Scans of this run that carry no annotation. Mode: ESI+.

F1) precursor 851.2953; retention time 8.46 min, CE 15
> 30 %:
136.076, 86.096, 129.102, 841.377, 792.421, 810.187, 849.115, 84.081, 827.114, 828.516, 814.929, 667.628, 755.712, 846.959, 815.341, 816.086, 736.649, 849.042, 808.087, 802.907, 169.097, 823.591, 827.512, 834.068, 848.977, 782.307, 159.092, 845.957

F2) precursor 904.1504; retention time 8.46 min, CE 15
> 30 %:
721.630, 817.430, 891.895, 890.267, 819.203, 86.097, 84.081, 129.102, 864.444, 120.080, 887.609, 880.912, 870.142, 882.540, 817.822, 873.378, 801.619, 845.210, 857.701, 867.903, 876.005, 864.315, 881.284, 859.645, 799.274, 852.801, 817.277, 887.052

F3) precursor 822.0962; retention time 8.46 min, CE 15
> 30 %:
784.657, 129.102, 120.081, 798.786, 86.096, 818.590, 790.756, 769.877, 806.880, 136.076, 778.921, 756.960, 801.490, 795.042, 767.081, 678.642, 704.683, 767.498, 751.309, 767.016, 795.086, 811.584, 583.406, 820.452, 711.689, 766.647, 809.989, 707.381

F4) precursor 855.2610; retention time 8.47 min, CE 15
> 30 %:
713.285, 849.251, 120.080, 86.096, 837.803, 852.384, 755.071, 792.979, 742.385, 830.583, 689.679, 129.102, 209.789, 848.470, 777.784, 848.892, 822.247, 851.381, 84.080, 830.728, 763.452, 136.075, 70.066, 779.125, 830.039, 780.836, 781.318, 853.733

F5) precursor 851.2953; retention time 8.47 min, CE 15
> 30 %:
834.506, 848.711, 815.500, 838.612, 834.638, 836.971, 847.713, 70.065, 849.025, 136.075, 824.986, 771.615, 816.657, 129.102, 804.396, 84.081, 839.412, 830.016, 120.081, 681.081, 835.535, 815.781, 808.658, 806.235, 86.096, 642.163
10–30 %:
843.108, 837.522

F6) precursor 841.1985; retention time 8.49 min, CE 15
> 30 %:
838.634, 803.124, 56.020, 303.829, 120.081, 64.016, 187.897, 311.063, 94.056, 803.019, 801.417, 794.403, 839.315, 129.102, 88.058, 390.708, 835.192, 761.387, 77.008, 823.399, 127.826, 86.097, 755.103, 839.618, 838.400, 723.015, 795.949, 742.772

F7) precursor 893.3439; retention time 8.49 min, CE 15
> 30 %:
86.097, 813.772, 865.502, 888.944, 807.906, 107.995, 120.081, 129.103, 136.077, 849.925, 866.253, 876.268, 891.548, 84.081, 836.052, 874.403, 874.762, 884.707, 871.911, 70.065, 889.476, 883.586, 877.264, 832.863, 834.373, 809.745, 593.576, 758.473

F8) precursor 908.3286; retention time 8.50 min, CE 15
> 30 %:
906.435, 818.592, 864.445, 755.445, 901.568, 892.377, 900.654, 831.581, 865.730, 120.080, 791.466, 882.616, 876.026, 784.553, 863.650, 893.394, 868.648, 136.075, 831.939, 846.659, 129.103, 838.113, 771.061, 86.096, 803.660, 845.757, 110.071, 888.951

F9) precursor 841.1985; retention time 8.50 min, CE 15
> 30 %:
129.103, 827.386, 86.097, 120.081, 743.853, 768.612, 799.752, 677.216, 785.991, 813.775, 84.080, 837.378, 807.312, 838.614, 785.403, 809.081, 771.682, 839.139, 699.384, 565.742, 831.316, 795.195, 839.615, 792.875, 717.932, 811.682, 786.148, 159.093

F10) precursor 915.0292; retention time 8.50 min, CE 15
> 30 %:
859.117, 120.080, 753.500, 885.024, 828.520, 880.180, 910.354, 892.455, 821.931, 837.006, 797.454, 712.636, 851.768, 136.075, 840.349, 891.837, 129.101, 894.548, 867.415, 884.812, 855.287, 892.160, 882.275, 784.387, 851.828, 797.833, 772.894, 866.553

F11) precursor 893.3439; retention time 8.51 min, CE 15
> 30 %:
861.167, 129.102, 882.219, 136.075, 890.304, 86.096, 877.315, 740.255, 891.084, 827.614, 890.718, 120.081, 842.188, 722.241, 840.749, 835.608, 781.411, 889.035, 864.574, 848.514, 868.152, 815.819, 882.027, 782.258, 84.081, 834.693, 885.790, 770.721

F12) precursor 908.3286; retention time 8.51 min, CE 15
> 30 %:
816.373, 845.429, 877.605, 798.559, 120.081, 851.882, 865.656, 731.295, 866.639, 899.286, 86.096, 906.076, 129.102, 906.586, 820.870, 731.607, 717.175, 905.966, 821.046, 858.718, 856.916, 792.850, 791.480, 887.036, 903.375, 862.456, 562.395, 848.459

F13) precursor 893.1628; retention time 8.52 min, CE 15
> 30 %:
842.037, 879.206, 866.433, 885.448, 795.838, 129.102, 165.156, 804.492, 54.907, 795.061, 184.918, 85.977, 845.390, 126.894, 418.008, 108.091, 884.913, 882.296, 759.109, 609.283, 86.096, 146.851, 884.895, 846.011, 887.267, 837.252, 324.317, 62.891

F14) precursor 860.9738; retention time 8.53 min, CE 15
> 30 %:
855.406, 129.102, 120.080, 86.097, 858.722, 805.705, 775.328, 840.963, 853.657, 157.852, 849.440, 846.884, 713.548, 826.815, 110.071, 136.074, 786.175, 84.081, 829.632, 817.099, 836.500, 776.047, 734.424, 70.065, 740.499, 812.447, 799.443, 844.177

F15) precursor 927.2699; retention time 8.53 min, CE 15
> 30 %:
923.328, 904.646, 921.154, 908.887, 911.757, 793.798, 798.402, 786.183, 805.344, 885.905, 883.037, 830.714, 831.113, 907.284, 86.097, 831.821, 408.911, 843.527, 924.780, 890.717, 120.081, 822.687, 136.075, 875.416, 881.403, 632.236, 925.584, 860.022

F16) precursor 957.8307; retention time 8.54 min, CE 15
> 30 %:
930.848, 915.287, 957.824, 874.470, 956.100, 785.011, 827.179, 956.161, 954.766, 831.233, 950.859, 943.449, 782.219, 846.993, 923.061, 940.976, 909.917, 120.080, 947.967, 910.347, 832.335, 909.774, 86.097, 793.719, 918.422, 912.380, 754.505, 832.543

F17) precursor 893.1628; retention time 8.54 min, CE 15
> 30 %:
746.954, 878.281, 129.102, 815.148, 120.080, 891.187, 845.191, 882.218, 84.080, 136.076, 809.793, 86.097, 879.066, 890.875, 778.487, 835.093, 803.545, 889.586, 788.938, 832.306, 764.066, 879.864, 885.884, 819.371, 709.596, 872.309, 841.079, 772.113

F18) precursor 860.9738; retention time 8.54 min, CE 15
> 30 %:
746.295, 154.186, 86.097, 776.062, 837.393, 856.058, 120.081, 813.386, 769.728, 804.329, 854.652, 828.336, 136.075, 786.181, 759.846, 744.014, 777.700, 742.146, 813.911, 84.080, 129.101, 829.613, 856.662, 812.862, 824.352, 795.936, 824.132, 839.489

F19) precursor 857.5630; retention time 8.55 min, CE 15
> 30 %:
841.627, 129.102, 832.007, 765.842, 120.081, 736.457, 800.197, 845.975, 735.701, 765.119, 841.225, 851.193, 854.823, 86.096, 788.633, 830.249, 779.241, 836.596, 770.468, 174.100, 827.714, 812.068, 810.019, 822.660, 769.142, 726.054, 136.075, 842.773

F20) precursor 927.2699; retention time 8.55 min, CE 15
> 30 %:
922.290, 869.701, 874.442, 908.495, 895.760, 925.557, 925.391, 908.573, 819.221, 885.993, 783.237, 870.464, 924.964, 136.076, 906.650, 903.666, 828.908, 699.365, 894.323, 129.102, 120.081, 825.058, 807.678, 834.493, 897.142, 884.503, 910.202, 780.565

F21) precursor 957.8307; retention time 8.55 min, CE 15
> 30 %:
129.102, 939.400, 759.466, 953.928, 782.993, 120.081, 956.037, 779.356, 859.699, 820.942, 778.899, 918.115, 875.615, 936.013, 912.320, 951.315, 901.900, 886.450, 795.659, 807.060, 943.079, 873.834, 929.938, 136.076, 798.479, 868.871, 947.062, 916.507

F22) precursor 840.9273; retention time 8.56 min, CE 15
> 30 %:
148.191, 71.013, 835.276, 753.269, 71.059, 806.385, 742.704, 777.284, 164.099, 77.946, 104.140, 200.766, 761.015, 54.901, 54.084, 120.080, 825.489, 837.446, 825.534, 831.258, 801.152, 57.016, 105.111, 777.118, 74.954, 799.164, 786.631, 795.104

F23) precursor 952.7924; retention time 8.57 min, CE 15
> 30 %:
697.900, 929.725, 950.942, 945.572, 910.546, 886.724, 928.948, 933.354, 773.962, 944.021, 912.704, 914.986, 142.929, 894.759, 922.479, 942.077, 823.528, 909.622, 167.153, 945.516, 949.030, 841.392, 159.092, 84.081, 824.988, 886.736, 120.081, 797.510

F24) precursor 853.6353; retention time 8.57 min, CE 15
> 30 %:
798.368, 120.081, 819.676, 728.918, 136.075, 717.831, 825.803, 729.979, 129.103, 677.192, 767.984, 842.892, 849.193, 713.984, 159.094, 818.001, 86.097, 827.590, 843.406, 793.087, 838.510, 730.778, 759.948, 800.589, 850.085, 110.072, 706.627, 70.065

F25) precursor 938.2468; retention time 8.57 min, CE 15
> 30 %:
884.456, 883.006, 916.114, 730.030, 120.080, 916.897, 914.170, 915.591, 914.822, 842.469, 719.008, 936.083, 827.012, 853.869, 909.266, 886.500, 900.959, 86.097, 716.560, 815.088, 863.014, 920.998, 795.001, 752.567, 938.238, 871.235, 809.205, 899.592

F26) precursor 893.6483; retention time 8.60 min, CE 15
> 30 %:
890.708, 129.102, 890.946, 874.103, 86.097, 847.155, 776.347, 120.080, 855.815, 84.080, 825.413, 860.844, 785.470, 824.878, 736.293, 891.139, 891.656, 891.764, 699.590, 885.807, 848.176, 852.163, 846.932, 891.741, 889.195, 845.541, 867.608, 892.146

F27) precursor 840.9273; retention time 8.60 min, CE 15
> 30 %:
129.102, 120.082, 86.096, 816.104, 804.860, 84.080, 136.075, 688.472, 84.045, 794.002, 837.754, 804.700, 809.828, 649.693, 809.314, 824.992, 820.562, 812.004, 784.806, 717.431, 813.915, 770.927, 701.048, 740.804, 676.364, 801.892, 794.883, 835.552

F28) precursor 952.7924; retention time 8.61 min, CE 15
> 30 %:
833.100, 942.591, 129.102, 940.814, 937.103, 86.096, 760.644, 940.499, 827.477, 757.985, 910.189, 942.165, 893.917, 948.381, 934.703, 928.179, 939.145, 941.786, 818.708, 949.712, 931.011, 949.412, 852.050, 867.898, 912.578, 836.431, 858.389, 920.383

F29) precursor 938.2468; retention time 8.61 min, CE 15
> 30 %:
922.654, 821.810, 894.988, 712.189, 932.146, 930.514, 935.400, 897.586, 835.597, 867.974, 920.157, 832.963, 136.076, 866.747, 758.256, 911.455, 903.479, 918.682, 870.063, 129.102, 930.858, 932.483, 898.987, 891.953, 927.748, 918.874, 819.546, 84.080

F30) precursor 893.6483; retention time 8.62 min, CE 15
> 30 %:
838.982, 871.001, 129.102, 874.905, 86.096, 120.081, 807.479, 84.081, 832.373, 890.705, 871.829, 879.520, 880.943, 136.076, 880.653, 881.310, 874.677, 891.964, 821.776, 885.184, 891.755, 804.716, 757.153, 792.939, 886.535, 884.796, 837.708, 819.971

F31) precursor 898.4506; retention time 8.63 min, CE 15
> 30 %:
840.382, 842.150, 874.151, 68.932, 803.642, 757.934, 55.952, 54.054, 854.396, 759.809, 170.094, 881.903, 849.548, 898.443, 126.982, 881.499, 86.096, 55.003, 875.912, 129.101, 98.038, 833.686, 694.531, 186.020, 71.912, 875.822, 68.878, 127.130

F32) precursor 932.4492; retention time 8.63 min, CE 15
> 30 %:
902.794, 916.278, 830.883, 752.522, 877.881, 920.677, 845.066, 887.687, 929.678, 86.096, 922.276, 896.500, 788.641, 851.454, 898.318, 763.966, 919.907, 920.589, 876.425, 915.295, 821.381, 825.151, 884.364, 893.060, 136.075, 674.635, 893.444, 842.152

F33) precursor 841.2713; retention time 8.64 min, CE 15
> 30 %:
129.102, 835.459, 86.096, 136.075, 120.080, 768.794, 84.081, 841.268, 583.607, 746.148, 764.528, 829.934, 318.303, 838.027, 748.478, 814.148, 811.967, 717.423, 824.493, 736.359, 813.919, 70.064, 836.481, 830.245, 831.081, 84.045, 838.772, 839.413

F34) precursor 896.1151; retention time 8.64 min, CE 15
> 30 %:
819.498, 792.501, 86.096, 129.102, 873.448, 868.363, 837.539, 862.622, 136.076, 825.533, 875.001, 84.080, 875.696, 816.823, 794.619, 893.796, 841.432, 867.827, 891.540, 888.468, 851.343, 847.817, 806.213, 843.517, 892.773, 824.500, 847.783, 827.448

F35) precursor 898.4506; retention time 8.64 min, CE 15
> 30 %:
835.756, 867.666, 896.549, 781.144, 879.740, 867.695, 129.102, 893.401, 891.252, 893.567, 886.027, 881.473, 861.564, 875.532, 877.541, 871.650, 86.096, 867.175, 820.289, 840.318, 817.514, 864.239, 838.452, 883.891, 852.743, 889.410, 755.398, 853.816

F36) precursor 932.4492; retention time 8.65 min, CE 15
> 30 %:
846.146, 812.102, 914.031, 272.874, 918.470, 893.975, 918.930, 668.098, 823.979, 867.296, 748.340, 925.255, 86.097, 925.207, 832.360, 872.347, 891.577, 930.808, 129.102, 875.598, 767.250, 922.017, 857.492, 838.466, 909.723, 788.386, 881.291, 837.824

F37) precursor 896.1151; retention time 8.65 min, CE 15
> 30 %:
893.688, 675.446, 893.767, 894.470, 129.102, 855.885, 136.076, 832.569, 878.678, 777.420, 890.217, 886.825, 892.562, 819.856, 838.418, 754.797, 844.975, 885.902, 812.124, 868.053, 834.260, 865.269, 887.335, 120.080, 891.885, 887.758, 889.791, 851.368

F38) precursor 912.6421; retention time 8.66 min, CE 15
> 30 %:
165.830, 836.109, 884.269, 98.986, 853.918, 526.723, 907.208, 783.889, 228.871, 107.084, 891.779, 67.985, 816.247, 898.092, 127.050, 70.917, 295.755, 910.941, 895.082, 854.979, 104.884, 293.338, 902.808, 734.288, 793.010, 84.987, 104.135, 110.008

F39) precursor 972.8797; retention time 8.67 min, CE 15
> 30 %:
964.722, 167.011, 910.495, 864.374, 967.977, 136.076, 945.916, 866.123, 848.957, 961.876, 768.398, 847.010, 969.804, 960.498, 937.398, 787.724, 815.427, 932.356, 799.014, 890.629, 820.016, 813.464, 849.329, 947.452, 930.014, 933.222, 914.771, 897.049

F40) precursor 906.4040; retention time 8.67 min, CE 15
> 30 %:
129.102, 804.778, 849.642, 823.322, 870.801, 804.608, 849.274, 904.343, 904.866, 795.748, 136.075, 120.081, 858.939, 829.582, 843.516, 837.234, 890.424, 783.817, 768.081, 879.713, 759.002, 904.659, 751.069, 857.134, 872.528, 896.431, 783.157, 796.825

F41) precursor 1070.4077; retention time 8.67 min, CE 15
> 30 %:
1068.679, 1037.148, 1034.075, 1059.774, 1023.609, 1052.121, 1030.951, 1068.351, 1001.574, 992.342, 1068.486, 1068.886, 1057.239, 962.371, 813.589, 1021.854, 834.306, 970.861, 1007.287, 938.482, 1050.842, 1059.192, 129.103, 1057.367, 1051.469, 1043.646, 698.287, 1050.021

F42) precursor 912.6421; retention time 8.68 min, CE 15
> 30 %:
820.479, 895.917, 872.099, 906.274, 897.970, 800.562, 832.852, 749.987, 120.081, 901.506, 843.719, 901.682, 720.801, 831.745, 850.269, 910.407, 794.763, 875.622, 86.096, 821.462, 784.885, 855.271, 866.894, 908.352, 854.615, 854.654, 873.039, 906.013

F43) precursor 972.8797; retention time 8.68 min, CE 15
> 30 %:
895.298, 848.378, 839.767, 968.503, 876.457, 784.319, 917.185, 962.601, 840.027, 952.161, 971.075, 864.765, 967.480, 752.022, 956.647, 871.506, 891.384, 930.150, 617.235, 886.470, 953.848, 129.103, 796.033, 823.360, 910.036, 954.560, 900.313, 937.182

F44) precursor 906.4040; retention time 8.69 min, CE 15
> 30 %:
867.682, 752.975, 900.224, 853.587, 86.097, 755.363, 129.102, 869.456, 775.101, 880.908, 840.270, 811.897, 856.180, 904.094, 825.666, 890.775, 850.104
10–30 %:
120.081, 873.188, 892.943, 861.705, 818.601, 902.406, 854.945, 635.147, 837.543, 864.965, 748.306

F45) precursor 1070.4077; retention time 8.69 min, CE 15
> 30 %:
1037.059, 902.999, 1045.388, 1038.705, 1051.177, 960.613, 985.356, 1060.777, 982.597, 1046.681, 1045.014, 1039.025, 1057.961, 992.886, 1064.204, 791.454, 1021.823, 1006.834, 1058.833, 1000.249, 1068.372, 989.487, 1036.179, 1011.869, 1012.828, 1066.493, 1049.581, 1021.383

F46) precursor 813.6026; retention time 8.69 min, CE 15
> 30 %:
675.345, 136.075, 791.790, 129.102, 709.729, 120.082, 110.070, 738.448, 749.128, 725.179, 86.097, 673.951, 809.523, 780.413, 756.586, 793.207, 722.987, 750.459, 755.531, 773.425, 755.016, 746.025, 808.223, 585.637, 783.403, 768.178, 646.639, 638.328

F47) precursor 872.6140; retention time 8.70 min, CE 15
> 30 %:
61.990, 857.173, 852.017, 813.158, 797.332, 870.811, 844.733, 781.808, 648.135, 831.674, 57.938, 86.096, 788.272, 761.908, 866.134, 50.969, 161.852, 850.855, 63.997, 808.883, 122.159, 114.026, 754.077, 835.418, 74.105, 129.102, 336.029, 90.975

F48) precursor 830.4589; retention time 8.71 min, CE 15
> 30 %:
812.654, 755.737, 136.075, 811.736, 808.854, 767.809, 110.071, 798.697, 129.102, 797.388, 820.548, 709.220, 84.080, 780.646, 800.047, 707.843, 786.439, 713.119, 798.158, 774.893, 778.217, 823.292, 120.080, 159.091, 804.171, 816.477, 687.962, 828.153

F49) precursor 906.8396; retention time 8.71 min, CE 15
> 30 %:
817.818, 771.684, 129.102, 768.237, 806.857, 867.841, 902.471, 847.811, 86.096, 857.618, 742.492, 896.375, 809.675, 822.776, 879.494, 715.735, 879.987, 750.451, 790.779, 136.075, 897.945, 815.366, 873.173, 799.165, 730.372, 852.176, 843.739, 877.761

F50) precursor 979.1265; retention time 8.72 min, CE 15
> 30 %:
816.171, 947.960, 941.733, 937.377, 974.885, 966.495, 973.708, 845.910, 962.531, 976.464, 975.183, 906.987, 974.971, 893.930, 947.791, 950.318, 771.749, 895.233, 951.221, 804.050, 824.051, 826.126, 810.074, 927.790, 952.767, 730.659, 888.481, 970.519

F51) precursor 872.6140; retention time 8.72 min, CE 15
> 30 %:
710.439, 804.360, 860.934, 823.813, 84.081, 688.711, 867.493, 803.253, 783.620, 816.594, 795.120, 866.431, 851.602, 120.081, 735.920, 136.076, 860.172, 846.541, 739.881, 749.225, 836.755, 860.050, 780.724, 787.625, 808.465, 755.004, 869.574, 70.065

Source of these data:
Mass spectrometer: Waters SYNAPT G2-S
